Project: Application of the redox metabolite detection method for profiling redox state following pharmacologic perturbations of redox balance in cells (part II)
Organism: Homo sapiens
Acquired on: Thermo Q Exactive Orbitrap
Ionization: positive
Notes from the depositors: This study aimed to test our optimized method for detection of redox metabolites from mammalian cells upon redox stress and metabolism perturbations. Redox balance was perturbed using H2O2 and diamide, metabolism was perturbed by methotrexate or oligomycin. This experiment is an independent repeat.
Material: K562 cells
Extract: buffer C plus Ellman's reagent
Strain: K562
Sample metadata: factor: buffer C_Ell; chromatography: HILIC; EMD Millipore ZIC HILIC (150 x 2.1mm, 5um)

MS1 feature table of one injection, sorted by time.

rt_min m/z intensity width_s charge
17.61 459.190 7.4e4 53 -
17.61 212.084 6.0e4 94 -
17.61 146.159 5.6e4 55 -
17.61 828.254 4.9e4 15 -
17.65 129.138 9.1e5 35 -
17.65 621.442 6.4e4 37 -
17.69 143.107 6.2e4 107 -
17.69 212.086 5.0e4 55 -
17.72 119.085 1.1e5 22 -
17.72 538.163 5.1e4 243 -
17.79 197.017 8.8e4 173 -
17.79 291.639 6.5e4 24 -
17.79 273.959 6.4e4 162 -
17.79 119.039 5.7e4 145 -
17.83 150.112 7.0e4 265 -
17.87 621.567 6.2e4 9 -
17.90 136.950 9.6e4 247 -
17.94 146.171 5.0e4 13 -
17.94 257.152 4.9e4 42 -
18.01 621.317 6.8e4 11 -
18.05 238.180 6.0e4 252 -
18.09 174.001 5.0e4 116 -
18.12 362.897 7.1e4 72 -
18.12 260.880 5.5e4 241 -
18.20 129.138 9.1e5 15 -
18.20 119.085 1.3e5 26 -
18.23 102.013 5.8e4 175 -
18.27 100.039 5.0e4 101 -
18.31 219.982 7.8e4 180 -
18.31 710.363 5.0e4 9 -
18.34 181.939 9.7e4 26 -
18.34 621.442 6.6e4 20 -
18.38 218.948 1.4e5 101 -
18.38 144.927 8.7e4 77 -
18.38 214.939 5.2e4 70 -
18.42 296.925 1.2e5 180 -
18.49 162.929 1.7e5 245 -
18.49 621.317 1.1e5 9 -
18.53 164.930 3.2e5 252 -
18.53 202.921 2.7e5 74 -
18.53 140.971 2.5e5 70 -
18.53 186.912 2.5e5 22 -
18.53 268.893 1.8e5 35 -
18.53 186.944 1.1e5 96 -
18.53 306.902 6.1e4 18 -
18.56 226.904 2.4e5 13 -
18.56 180.964 2.0e5 69 -
18.56 308.885 1.7e5 13 -
18.56 266.896 1.7e5 11 -
18.56 286.927 1.3e5 24 -
18.56 292.907 9.9e4 13 -
18.56 332.868 9.7e4 11 -
18.56 206.943 8.9e4 15 -
18.56 226.936 8.2e4 15 -
18.56 358.879 7.1e4 11 -
18.56 146.159 6.6e4 15 -
18.56 312.907 6.5e4 15 -
18.60 374.857 1.6e5 11 -
18.60 414.849 1.3e5 11 -
18.60 147.162 1.2e5 308 -
18.60 546.793 1.2e5 9 -
18.60 484.843 9.9e4 9 -
18.60 378.878 9.8e4 13 -
18.60 652.756 7.5e4 9 -
18.60 586.786 7.4e4 9 -
18.60 482.822 7.3e4 9 -
18.60 418.871 7.3e4 15 -
18.60 398.839 7.2e4 11 -
18.60 444.850 6.2e4 11 -
18.60 169.122 5.1e4 250 -
18.63 590.807 5.1e4 11 -
18.67 119.085 1.2e5 30 -
18.71 171.100 6.0e4 26 -
18.74 835.754 1.4e5 6 -
18.74 217.104 6.4e4 13 -
18.78 166.975 3.0e5 36 -
18.78 296.051 1.6e5 36 -
18.78 484.895 1.5e5 19 -
18.78 462.146 1.2e5 286 -
18.78 256.058 1.1e5 13 -
18.81 128.948 9.8e5 13 -
18.85 128.946 4.8e5 15 -
18.85 128.992 3.9e5 13 -
18.85 274.924 3.1e5 13 -
18.85 252.025 2.2e5 32 -
18.85 527.886 1.8e5 19 -
18.85 919.736 1.5e5 9 -
18.85 572.819 1.4e5 9 -
18.85 842.799 1.2e5 9 -
18.85 77.642 9.6e4 17 -
18.85 77.641 6.3e4 11 -
18.88 634.819 7.7e5 19 -
18.88 455.864 5.7e5 19 -
18.88 769.810 5.5e5 19 -
18.88 517.864 4.6e5 13 -
18.88 615.812 3.7e5 19 -
18.88 939.746 2.3e5 17 -
18.88 436.356 2.1e5 11 -
18.88 773.755 2.0e5 13 -
18.88 635.320 1.7e5 15 -
